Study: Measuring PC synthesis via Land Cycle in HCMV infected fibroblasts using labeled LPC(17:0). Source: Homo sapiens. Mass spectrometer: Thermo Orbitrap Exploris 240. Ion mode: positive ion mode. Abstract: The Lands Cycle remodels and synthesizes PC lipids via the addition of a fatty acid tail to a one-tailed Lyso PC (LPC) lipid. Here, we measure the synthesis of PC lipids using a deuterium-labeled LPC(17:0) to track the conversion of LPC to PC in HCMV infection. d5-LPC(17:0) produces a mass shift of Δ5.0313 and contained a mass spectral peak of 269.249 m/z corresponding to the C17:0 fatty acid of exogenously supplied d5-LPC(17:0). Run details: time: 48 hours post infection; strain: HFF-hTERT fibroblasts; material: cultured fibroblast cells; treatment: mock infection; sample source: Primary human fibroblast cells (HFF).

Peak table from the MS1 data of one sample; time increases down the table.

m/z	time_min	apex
641.511	8.32	2.9e5
823.158	8.32	2.5e5
868.603	8.32	1.8e5
810.636	8.32	1.8e5
785.624	8.32	1.5e5
851.639	8.34	6.2e5
852.645	8.34	5.7e5
799.640	8.34	5.6e5
636.556	8.34	3.5e5
897.635	8.34	3.2e5
786.681	8.34	3.1e5
601.520	8.34	2.4e5
720.650	8.34	1.9e5
203.086	8.34	1.5e5
870.160	8.34	1.3e5
818.563	8.34	1.3e5
852.586	8.34	1.2e5
839.679	8.35	6.6e5
920.642	8.35	6.1e5
636.592	8.35	6.1e5
1215.992	8.35	5.9e5
203.081	8.35	4.4e5
594.582	8.35	4.4e5
597.508	8.35	4.2e5
1000.765	8.35	3.1e5
879.672	8.35	1.8e5
426.319	8.35	1.8e5
995.680	8.35	1.6e5
780.552	8.35	1.1e5
878.659	8.35	1.0e5
836.166	8.37	6.9e5
890.662	8.37	5.3e5
829.650	8.37	5.3e5
893.623	8.37	4.8e5
823.639	8.37	3.8e5
971.640	8.37	3.6e5
1244.023	8.37	2.6e5
693.563	8.37	2.5e5
865.146	8.37	2.1e5
616.563	8.37	1.9e5
687.478	8.37	1.8e5
955.615	8.37	1.6e5
279.093	8.37	1.3e5
370.303	8.38	3.9e5
965.623	8.38	2.3e5
442.228	8.38	2.2e5
933.632	8.38	1.9e5
820.663	8.39	4.9e5
798.680	8.39	4.4e5
806.605	8.39	4.4e5
812.697	8.39	3.8e5
663.496	8.39	3.8e5
834.678	8.39	3.7e5
724.644	8.39	2.7e5
843.655	8.39	1.6e5
1033.610	8.39	1.3e5
313.274	8.41	3.2e5
830.653	8.41	2.1e5
890.743	8.41	1.8e5
669.577	8.41	1.7e5
828.588	8.41	1.6e5
1039.627	8.41	1.5e5
722.527	8.41	1.1e5
881.658	8.41	8.0e4
806.649	8.42	2.8e5
656.618	8.42	2.0e5
607.470	8.42	1.9e5
628.587	8.42	1.3e5
610.410	8.42	9.4e4
286.301	8.42	8.3e4
843.593	8.42	7.3e4
822.598	8.43	3.6e5
721.718	8.43	2.4e5
643.582	8.43	2.3e5
844.579	8.43	1.4e5
341.268	8.43	1.1e5
546.360	8.43	7.0e4
844.665	8.45	1.6e5
837.545	8.45	1.1e5
551.551	8.46	4.7e5
814.559	8.46	1.6e5
838.557	8.46	1.0e5
776.642	8.46	9.5e4
614.571	8.46	7.2e4
454.374	8.46	7.0e4
684.590	8.47	4.4e5
380.352	8.47	3.6e5
685.593	8.47	3.4e5
749.712	8.47	2.1e5
858.523	8.47	6.7e4
579.534	8.49	1.5e5
756.634	8.49	1.2e5
619.527	8.49	1.1e5
804.587	8.50	4.9e5
861.681	8.50	2.4e5
791.635	8.50	1.8e5
827.572	8.50	1.1e5
605.550	8.50	6.7e4
1164.833	8.51	2.8e5
339.289	8.51	2.6e5
